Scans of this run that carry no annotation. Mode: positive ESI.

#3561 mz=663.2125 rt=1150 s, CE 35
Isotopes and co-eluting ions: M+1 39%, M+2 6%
321.0935 27
339.1068 100
482.9324 4
500.8672 74

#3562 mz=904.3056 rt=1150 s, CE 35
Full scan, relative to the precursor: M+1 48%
321.2584 56
332.2898 45
345.0832 12
358.2357 42
371.2753 46
399.2072 12
505.0674 27
524.0747 24
544.0515 45
631.4789 14
652.3780 17
654.4706 46
662.8954 88
664.5384 30
737.4285 5
741.0222 18
757.1857 16
781.2954 11
796.4391 8
804.0593 11
814.8026 35
840.4058 21
846.7537 20
855.3981 100
857.2723 10
859.9298 22
875.9171 20
886.1688 18

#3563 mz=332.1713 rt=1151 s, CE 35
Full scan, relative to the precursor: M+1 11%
144.0645 32
157.2004 3
158.1798 10
172.1536 55
189.2083 40
240.1529 4
258.1093 100
259.2744 4
284.1691 2
301.1372 23
314.1995 26
315.2278 57

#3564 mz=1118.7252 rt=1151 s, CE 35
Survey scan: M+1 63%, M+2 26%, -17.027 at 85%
594.0408 46
1000.3927 57
1042.6218 22
1100.5181 100

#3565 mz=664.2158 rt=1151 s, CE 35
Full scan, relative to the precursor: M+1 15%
212.1369 5
262.2412 4
319.8829 2
321.1796 29
322.1615 14
339.0791 86
340.1179 53
483.9187 3
500.8677 21
502.0751 100
515.4033 4
537.4074 3
558.5145 3
646.5932 3
647.3336 3

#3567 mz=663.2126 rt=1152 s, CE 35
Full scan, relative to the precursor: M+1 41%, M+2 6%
261.0263 3
321.0603 32
338.4130 14
339.0445 100
482.8406 3
500.3981 8
501.0208 85

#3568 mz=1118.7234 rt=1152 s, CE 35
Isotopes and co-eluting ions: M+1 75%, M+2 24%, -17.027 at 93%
680.8871 27
893.8766 72
948.6943 100
1056.2866 45
1086.5903 91
1101.0367 47

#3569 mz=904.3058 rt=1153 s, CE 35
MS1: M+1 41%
294.0123 40
367.2358 37
553.2431 9
576.2083 17
609.4490 41
662.3587 52
663.1057 31
711.3049 48
732.9441 96
757.2956 50
783.6726 41
791.5289 54
792.2422 13
881.7693 64
884.5021 14
885.4007 100

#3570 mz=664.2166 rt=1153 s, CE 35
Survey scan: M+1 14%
205.1279 2
215.0634 2
233.1676 4
245.1230 2
262.2029 4
276.2905 5
279.3218 3
289.8890 2
321.1347 30
322.0870 37
339.0778 84
340.1422 100
393.1215 5
440.0692 7
453.9875 3
483.8834 3
500.9076 18
502.0792 91
566.4294 4
569.7869 5
618.7529 12
640.8308 4
646.1985 9
648.2201 6

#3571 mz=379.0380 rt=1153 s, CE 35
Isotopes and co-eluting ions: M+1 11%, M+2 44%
309.9829 35
310.9675 100

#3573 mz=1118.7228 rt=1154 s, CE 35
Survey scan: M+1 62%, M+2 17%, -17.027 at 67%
320.2914 14
536.3413 100
868.7290 61
926.3831 31
950.9814 69
1012.4200 58
1016.1132 93
1043.8540 51
1102.2773 14

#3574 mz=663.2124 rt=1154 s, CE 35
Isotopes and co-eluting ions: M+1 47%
321.1420 24
338.9265 100
482.7548 2
500.5023 12
501.1194 52
605.6674 2
645.4642 3

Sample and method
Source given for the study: Brassica oleracea var. capitata
MS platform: LTQ-FT (Thermo Fisher Scientific)
Sample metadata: cultivar: Kinkei201gou; tissue: leaf; organism: Brassica oleracea var. capitata
Title: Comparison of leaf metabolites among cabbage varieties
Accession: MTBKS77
